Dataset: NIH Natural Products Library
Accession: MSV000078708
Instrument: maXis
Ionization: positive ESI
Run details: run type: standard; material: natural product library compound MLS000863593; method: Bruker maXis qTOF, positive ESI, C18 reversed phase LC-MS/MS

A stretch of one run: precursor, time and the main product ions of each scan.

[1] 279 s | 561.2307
211.016:999 167.130:746 376.128:687 237.031:557 282.051:438 239.036:340 140.105:328 238.040:328 189.066:316 222.090:292 158.118:288 460.078:280 218.092:272 113.849:241 478.093:241 153.809:237 232.106:237 374.164:225 138.134:221 294.058:213 233.116:205 234.192:205 168.144:201 378.133:201 498.082:201 95.088:197 213.009:197 434.050:197

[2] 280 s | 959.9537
466.103:999 395.484:746 583.253:405 467.091:362 661.503:362 460.085:348 468.090:304 459.026:290 584.210:290 661.103:290 107.966:275 655.675:261 444.107:253 894.464:253 517.108:232 629.491:232 933.993:232 626.469:224 802.492:224 549.009:217 690.150:210 700.742:210 346.384:203 723.917:203 790.001:203 932.175:203 675.081:195 761.361:195

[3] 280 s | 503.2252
418.181:999 341.261:693 377.119:662 210.226:622 142.063:591 217.101:550 289.939:500 466.124:449 252.104:438 223.089:428 467.095:408 322.035:387 218.158:367 208.933:357 220.040:357 396.058:357 444.110:357 420.189:347 490.260:336 409.914:326 376.142:316 402.062:316 244.869:306 390.788:306 325.121:285 395.073:285 326.281:265 419.181:265

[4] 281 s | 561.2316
140.107:999 376.134:702 211.018:678 237.032:597 167.132:487 95.083:471 284.059:386 294.046:361 158.118:341 234.180:337 282.051:317 377.129:296 112.112:292 239.017:292 515.223:292 406.123:276 378.129:272 138.131:268 449.094:268 218.098:264 277.930:256 137.104:252 251.839:235 377.077:223 224.065:219 232.867:219 244.077:215 434.096:211

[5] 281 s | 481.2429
171.150:999 112.077:838 155.017:741 138.099:601 292.994:559 113.084:548 144.108:548 156.019:548 227.087:548 172.153:505 300.123:494 157.017:462 309.134:451 481.241:451 130.061:440 155.128:430 139.083:419 270.924:419 198.061:387 353.147:376 402.078:365 407.263:354 255.166:344 380.187:333 441.174:322 153.138:311 294.857:301 444.139:290

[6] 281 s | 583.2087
353.129:999 432.141:808 181.985:739 254.143:739 374.061:588 550.334:588 417.712:575 302.179:561 97.061:547 390.092:547 186.068:534 446.857:534 429.963:506 233.101:493 264.107:479 329.174:479 330.197:479 453.025:479 325.890:465 482.421:465 312.904:452 350.098:438 536.181:438 329.211:411 336.831:411 220.986:397 517.035:369 402.138:356

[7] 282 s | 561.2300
376.134:999 140.105:716 237.029:652 158.117:631 211.018:574 250.086:574 167.130:503 214.021:446 287.123:425 127.017:418 517.895:418 378.117:383 434.143:376 498.318:361 294.047:347 515.273:340 231.115:333 232.118:333 147.089:319 412.299:319 212.022:312 398.033:312 224.071:305 239.025:298 363.868:298 213.008:290 266.061:290 304.896:283

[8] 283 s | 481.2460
112.077:999 139.019:657 198.056:543 156.015:422 135.844:322 155.015:315 139.086:302 255.172:295 251.182:288 140.077:282 145.133:282 396.205:282 336.141:275 389.153:275 157.012:268 334.905:268 462.269:268 97.087:255 287.109:255 357.123:255 153.140:248 207.058:248 283.060:248 390.824:248 148.029:241 309.109:235 105.069:228 229.059:228

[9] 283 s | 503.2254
377.116:999 418.185:488 419.179:402 297.886:312 192.072:260 236.089:260 326.098:256 240.877:251 124.997:237 230.202:232 438.284:227 379.101:223 257.106:208 342.111:208 503.225:204 141.090:199 220.040:199 358.712:194 278.717:189 348.153:180 501.183:175 193.130:170 296.928:166 331.917:166 377.220:166 378.118:166 386.950:166 469.085:166

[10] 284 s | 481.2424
112.075:999 155.017:890 198.052:860 208.065:495 290.064:485 171.143:475 252.211:465 273.047:435 225.097:425 248.872:415 315.673:415 250.183:406 255.179:396 278.900:396 299.106:396 191.069:356 284.878:356 182.932:346 268.198:346 305.081:346 200.132:336 256.086:326 190.017:317 298.924:307 440.113:307 329.164:297 144.101:267 353.147:139

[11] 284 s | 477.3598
250.179:999 155.021:372 251.184:322 198.054:272 322.088:192 197.956:188 112.076:180 253.129:176 158.194:171 283.050:167 475.320:163 171.151:159 229.059:159 247.036:155 252.196:155 297.134:155 306.375:155 311.068:150 166.124:146 217.072:146 301.082:146 160.985:142 208.950:142 227.967:142 425.464:142 461.255:138 144.106:134 297.034:134

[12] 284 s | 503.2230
440.120:999 418.172:655 278.026:611 105.053:555 266.974:477 277.141:477 212.959:466 296.030:466 306.023:433 210.045:422 235.041:411 208.033:389 377.108:389 128.953:377 247.214:377 420.181:366 431.206:366 473.189:366 212.930:355 470.957:344 431.144:333 159.107:322 184.064:278 470.120:266 315.012:255 462.876:122 283.931:100 383.974:55

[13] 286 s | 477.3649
250.181:999 251.178:389 211.047:216 251.217:216 118.030:211 144.931:211 236.061:211 172.989:206 188.066:202 340.097:202 145.111:197 408.115:188 440.122:183 255.166:178 229.056:174 249.051:164 346.106:160 247.029:150 186.780:141 380.059:141 400.093:127 420.108:122 416.071:117 210.117:113 208.033:94 419.170:80 173.862:75 234.245:75

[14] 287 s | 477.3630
250.181:999 251.175:211 227.775:148 243.933:148 160.990:136 182.010:136 301.725:136 252.137:127 435.819:125 475.313:125 132.043:122 132.077:119 444.773:113 209.111:107 250.127:107 229.237:104 298.959:104 184.078:98 245.069:98 256.025:98 409.270:93 425.095:87 223.149:84 331.081:81 229.017:75 339.078:75 440.122:75 280.064:72

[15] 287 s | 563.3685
391.141:999 218.100:776 434.151:553 308.704:514 250.090:475 293.025:466 324.734:466 420.516:456 448.892:456 105.073:446 232.103:446 350.013:446 461.097:446 372.104:437 288.115:427 333.341:417 335.193:417 305.085:398 189.061:388 233.168:388 309.036:388 383.134:388 233.120:378 244.113:378 333.174:378 287.120:369 553.313:369 555.295:369

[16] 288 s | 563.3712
563.378:999 218.100:64 287.124:61 145.042:54 436.979:51 112.110:50 195.193:50 434.148:49 283.904:47 223.009:46 245.125:44 560.230:44 323.047:43 392.809:43 418.844:43 155.071:42 184.061:42 232.118:42 250.089:41 272.117:41 346.858:41 403.160:41 146.017:40 189.069:40 273.163:40 329.207:40 222.088:39 507.078:38

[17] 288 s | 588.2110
355.105:999 588.218:427 230.248:379 378.001:354 328.878:346 356.112:346 250.180:314 314.049:306 525.825:306 361.189:298 232.813:282 349.097:282 501.108:266 285.163:250 343.040:234 256.927:226 474.146:226 372.845:201 222.059:193 486.859:145 287.099:113 305.050:89 585.558:81 578.155:72

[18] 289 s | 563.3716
563.379:999 232.112:45 391.150:30 373.133:26 250.087:24 222.085:23 523.268:22 146.031:19 194.166:19 139.070:19 371.248:19 417.830:18 116.070:18 135.116:18 140.087:18 240.291:18 331.214:18 428.046:17 438.803:17 370.033:17 548.426:17 272.137:16 496.862:16 112.110:16 199.092:16 245.864:16 553.715:16 218.092:16

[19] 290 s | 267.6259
119.060:999 257.107:863 256.100:773 120.044:587 163.087:578 255.089:497 242.084:419 230.094:416 164.090:257 231.102:216 258.114:216 217.084:202 243.099:150 167.876:136 96.044:131 161.195:114 216.080:107 182.133:102 259.101:102 241.079:100 128.046:97 98.095:95 158.911:95 185.054:95 228.082:95 147.040:93 157.971:88 221.140:88

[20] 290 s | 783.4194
556.232:999 558.241:622 557.223:553 275.107:400 333.104:361 427.190:346 156.945:330 406.869:330 661.442:330 259.098:315 352.740:307 676.162:300 693.396:300 524.963:292 562.881:277 687.716:277 298.116:269 380.897:261 459.880:261 519.473:261 556.125:261 524.862:238 528.251:230 439.892:215 554.207:215 579.778:215 426.101:207 577.131:207

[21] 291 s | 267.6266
163.086:999 255.093:756 230.098:722 257.106:648 119.062:580 120.046:486 243.097:371 194.921:310 241.087:310 256.101:304 103.023:290 165.071:277 172.931:277 133.074:270 257.147:257 229.095:250 240.078:250 115.054:243 256.739:243 119.085:236 231.106:230 236.878:223 202.079:203 242.085:196 258.109:182 108.044:175 146.060:169 194.243:122

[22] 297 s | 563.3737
563.381:999 561.358:754 477.195:335 195.098:299 435.150:299 507.494:299 297.120:287 295.835:275 272.111:269 344.892:269 449.815:269 179.958:257 292.959:257 408.867:251 522.234:245 287.120:233 239.948:227 518.416:215 536.494:215 523.735:209 282.063:203 473.175:197 182.106:191 243.103:185 404.844:185 375.150:180 434.162:168 391.134:161

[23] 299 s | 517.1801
140.070:999 284.052:988 96.079:788 413.065:733 467.093:677 422.031:655 340.993:633 267.085:621 430.012:588 431.029:588 434.068:577 387.310:511 403.000:511 432.075:488 433.205:488 143.021:477 304.087:477 383.001:477 424.992:477 315.033:455 437.053:455 265.221:444 379.070:444 235.899:433 293.311:433 386.093:422 448.103:422 373.845:411

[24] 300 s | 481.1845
141.067:999 123.059:958 140.088:485 308.151:467 174.055:449 141.092:378 169.058:325 249.102:319 476.060:319 113.077:301 175.069:278 385.046:266 240.081:260 162.814:254 309.141:254 144.105:248 107.029:242 159.122:242 103.053:236 387.099:230 428.063:230 437.533:225 143.009:219 191.116:219 448.023:219 434.067:213 418.050:207 156.039:201

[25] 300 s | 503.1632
330.127:999 290.112:199 467.070:199 469.288:171 435.038:167 387.294:164 286.062:156 352.023:156 399.970:153 430.529:153 387.201:149 431.079:149 331.136:146 288.920:142 435.092:139 454.068:139 501.326:139 430.038:135 431.980:135 432.079:135 337.014:132 375.043:132 413.043:128 415.008:124 416.014:124 451.075:124 267.147:121 324.988:121

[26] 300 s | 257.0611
205.023:999 180.997:584 162.011:573 195.003:456 153.004:444 204.011:391 132.011:380 144.001:380 189.017:374 109.102:345 206.023:345 190.006:333 219.023:327 147.021:321 166.010:321 196.991:321 170.995:304 217.996:292 150.085:286 207.999:286 147.995:280 171.993:280 156.975:275 196.018:275 103.057:263 160.988:251 164.012:251 183.992:251

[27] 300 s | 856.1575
107.968:999 405.043:439 399.114:401 397.081:373 375.102:362 416.075:313 807.190:285 398.092:274 638.009:263 404.053:252 375.066:247 487.211:241 419.094:236 140.089:230 123.060:225 596.051:225 109.966:220 360.086:214 431.074:209 678.996:209 227.036:203 441.986:198 504.195:198 124.904:192 419.019:192 452.022:192 401.308:187 482.189:187

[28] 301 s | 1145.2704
397.089:999 398.095:251 375.109:199 773.159:151 376.109:83 805.183:81 374.985:79 756.158:76 774.173:74 788.128:74 397.002:71 760.362:66 808.202:64 376.219:62 925.872:59 742.131:57 809.159:57 977.225:57 360.087:56 384.183:56 396.756:56 416.095:56 806.166:56 173.920:55 450.077:53 690.987:53 801.128:53 839.120:53

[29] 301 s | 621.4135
621.420:999 359.082:123 405.063:91 593.284:86 250.174:72 211.142:69 349.357:66 416.036:66 251.185:62 375.104:62 331.214:61 450.103:56 480.482:56 383.851:55 407.211:55 486.969:55 618.410:55 341.078:52 619.866:52 415.028:50 506.347:50 473.176:48 484.053:48 443.204:47 617.905:47 265.150:45 411.100:45 576.419:45

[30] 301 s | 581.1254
375.112:999 449.079:832 376.118:645 360.082:532 452.060:517 413.059:463 467.086:443 431.066:399 435.068:359 251.081:354 234.119:350 434.155:340 250.087:325 466.997:325 244.132:305 406.175:300 330.085:290 362.098:290 262.860:280 285.039:280 218.098:266 272.113:266 131.043:256 211.125:256 233.126:256 450.087:256 146.024:236 314.071:236

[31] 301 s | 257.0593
169.020:999 219.020:904 114.046:888 187.012:888 205.025:872 190.000:856 162.004:840 134.988:824 201.999:824 176.044:809 196.048:809 228.042:809 129.008:793 175.011:777 183.004:777 139.003:761 152.994:761 200.025:761 168.061:729 143.991:714 160.991:714 197.038:714 208.973:714 133.960:698 147.998:698 185.017:698 169.067:682 145.008:666

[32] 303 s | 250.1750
196.061:999 230.096:514 150.053:504 180.001:485 109.991:425 161.999:406 147.045:386 134.941:336 137.088:326 234.120:297 178.049:287 182.972:257 213.049:257 198.934:237 122.059:228 243.746:49

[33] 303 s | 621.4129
621.420:999 551.053:22 288.020:22 447.303:22 453.503:19 133.083:19 313.202:18 617.261:17 442.337:17 416.054:17 244.107:16 468.459:16 528.658:16 153.057:16 466.110:16 537.757:16 208.959:16 273.163:16 438.944:16 176.951:15 287.119:15 467.004:15 522.502:15 97.032:15 124.078:15 206.111:15 389.070:14 489.312:14

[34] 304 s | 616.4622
542.165:999 117.089:907 296.990:860 607.386:845 245.062:707 456.254:707 357.141:692 490.978:692 227.063:676 326.910:676 382.923:676 477.180:676 175.137:630 203.057:630 542.216:615 146.021:584 557.956:584 551.833:569 136.011:538 278.182:522 510.075:522 400.805:507 222.094:492 517.824:492 524.853:492 544.229:492 579.361:492 376.458:476

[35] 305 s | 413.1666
146.066:999 333.125:804 257.096:654 144.082:575 288.112:548 140.962:539 281.107:477 114.892:460 134.066:460 165.991:460 219.055:460 317.132:460 290.125:451 234.123:442 300.123:442 116.070:424 236.110:424 294.143:424 157.030:407 252.101:407 359.130:398 174.051:389 216.061:389 183.063:380 208.099:380 351.171:380 208.944:371 219.108:371

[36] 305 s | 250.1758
178.057:999 168.077:516 108.081:505 174.987:494 105.073:450 206.100:439 201.876:417 150.060:406 135.971:351 180.808:143 187.793:55

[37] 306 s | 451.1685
218.096:999 231.100:663 391.146:631 217.079:426 262.144:418 233.083:410 195.104:401 232.106:393 406.303:377 95.110:369 222.085:369 273.116:369 271.979:352 131.066:319 158.064:319 244.114:319 274.875:319 431.247:319 363.155:311 373.129:311 404.152:311 435.175:311 107.966:295 220.102:295 272.104:287 448.293:287 194.096:279 250.095:279

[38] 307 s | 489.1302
300.062:999 315.089:522 374.018:477 389.060:443 392.065:427 332.883:354 370.014:348 360.008:286 240.967:281 196.901:264 412.477:258 406.019:247 425.017:247 316.110:236 366.157:236 371.040:236 218.093:225 388.023:225 301.069:213 339.022:213 353.147:213 251.138:208 284.126:208 375.029:208 384.975:208 192.991:202 217.180:196 132.061:191

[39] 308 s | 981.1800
300.065:999 315.084:866 337.060:771 389.054:599 569.012:533 371.045:514 237.209:476 213.931:466 344.028:466 685.181:457 296.726:447 514.865:447 645.511:447 353.053:438 690.111:438 370.002:428 604.888:428 933.335:419 359.052:409 668.107:400 673.116:390 772.433:390 316.075:380 412.077:380 567.067:380 655.111:380 357.149:371 360.081:371

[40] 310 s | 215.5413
157.007:999 183.088:432 161.008:423 206.952:403 135.035:384 117.031:365 156.967:365 205.027:365 119.988:346 145.070:307 144.075:250 128.064:106 199.007:106

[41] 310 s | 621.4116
621.420:999 619.397:305 498.481:278 490.034:240 135.005:227 336.067:227 344.028:227 391.985:227 448.301:208 513.971:208 233.080:190 489.145:190 315.100:185 265.879:176 524.242:171 303.736:166 298.690:157 488.991:157 559.141:157 484.981:148 497.664:143 507.933:143 550.959:130 371.044:125 446.310:125 288.108:120 366.450:111 460.972:111

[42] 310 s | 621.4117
621.417:999 619.409:706 257.013:282 463.189:282 454.844:244 513.741:228 226.958:217 156.947:212 218.999:201 337.214:190 358.783:190 220.983:185 576.098:185 218.093:179 454.203:174 456.110:168 315.185:163 385.088:163 421.221:163 537.168:163 576.160:157 319.159:152 323.848:152 330.154:152 347.062:152 416.976:152 491.000:147 430.851:141

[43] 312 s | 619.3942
272.919:999 450.237:957 263.202:935 278.212:935 140.962:914 241.130:914 591.176:829 337.086:786 349.815:786 504.798:765 546.814:765 530.178:723 557.082:723 268.918:701 454.861:701 509.190:701 449.005:680 565.135:680 579.322:680 385.100:638 175.957:617 457.232:574 517.868:531 254.051:510 528.891:510 105.985:404 537.130:340 390.819:191

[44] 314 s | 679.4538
679.456:999 510.084:134 375.991:131 251.157:126 254.130:126 288.899:126 529.092:114 403.999:111 515.759:108 345.147:106 462.217:106 675.845:106 226.955:100 426.840:100 545.374:100 435.108:97 458.118:97 565.120:97 472.085:91 512.789:91 520.884:88 589.131:86 348.164:83 677.419:77 402.816:66 565.385:66 645.273:66 449.975:63

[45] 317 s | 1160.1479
239.162:999 409.181:540 689.057:540 513.267:500 239.190:459 158.014:449 1099.592:428 252.192:418 881.870:418 238.963:408 810.443:408 943.992:377 148.955:357 237.117:326 240.161:326 823.973:326 258.045:306 928.932:296 167.126:285 379.217:265 573.149:265 996.876:265 1124.434:245 652.035:235 910.012:235 811.321:224 1007.568:214 238.179:204

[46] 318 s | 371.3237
268.263:999 269.268:597 302.043:245 310.100:211 193.013:207 260.914:203 267.885:195 109.100:187 136.922:178 271.069:170 356.228:170 352.216:166 146.100:162 203.181:162 103.055:158 211.203:158 314.062:158 169.012:153 172.889:153 178.065:153 178.886:153 369.283:145 268.958:137 360.096:137 344.050:120 268.045:116 222.910:100 306.922:91

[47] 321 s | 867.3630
453.168:999 454.171:331 455.170:106 418.864:50 457.152:44 437.189:42 176.806:33 135.079:30 389.813:29 440.790:28 492.815:28 219.011:27 453.067:27 350.985:26 442.990:26 223.979:26 454.237:26 791.887:26 220.023:25 226.063:25 290.068:25 456.505:25 752.386:25 227.754:24 229.783:24 235.777:24 385.768:24 438.311:24

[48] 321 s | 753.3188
437.191:999 438.186:474 438.194:439 338.261:424 634.048:381 503.905:323 165.053:316 547.843:316 193.061:309 283.120:309 439.208:309 689.110:288 751.256:266 227.844:230 469.110:230 720.852:230 227.186:223 452.153:223 286.007:216 338.140:216 191.920:201 410.329:201 323.161:194 469.146:187 614.145:187 441.007:158 414.456:144 548.044:129

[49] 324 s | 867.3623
453.171:999 128.996:656 454.177:618 699.235:312 478.982:281 433.416:269 716.306:262 735.212:262 453.300:256 663.910:256 129.979:244 442.057:244 790.252:244 442.986:237 396.201:231 432.886:225 472.903:225 643.258:225 178.182:212 226.946:212 437.203:212 457.169:206 549.228:206 604.995:200 646.325:200 341.147:187 648.812:187 428.985:175

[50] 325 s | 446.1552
254.130:999 282.126:689 185.108:335 144.082:270 211.087:270 184.104:196 238.139:196 150.876:140 224.984:137 169.100:130 249.183:128 255.136:116 168.076:114 108.044:112 166.088:112 196.109:112 193.791:109 211.125:107 300.033:107 213.096:102 289.136:102 291.116:102 209.107:100 167.082:98 183.092:98 214.094:98 103.055:93 169.079:93

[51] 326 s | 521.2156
222.093:999 193.874:491 378.175:466 273.126:440 217.095:432 248.075:432 229.918:415 406.151:406 219.103:398 147.028:390 194.082:372 218.097:372 233.120:372 202.012:364 347.184:356 168.064:347 339.939:347 434.148:347 105.069:330 245.115:330 454.683:322 331.131:313 392.144:313 250.082:305 278.199:305 146.023:288 398.113:288 493.964:288
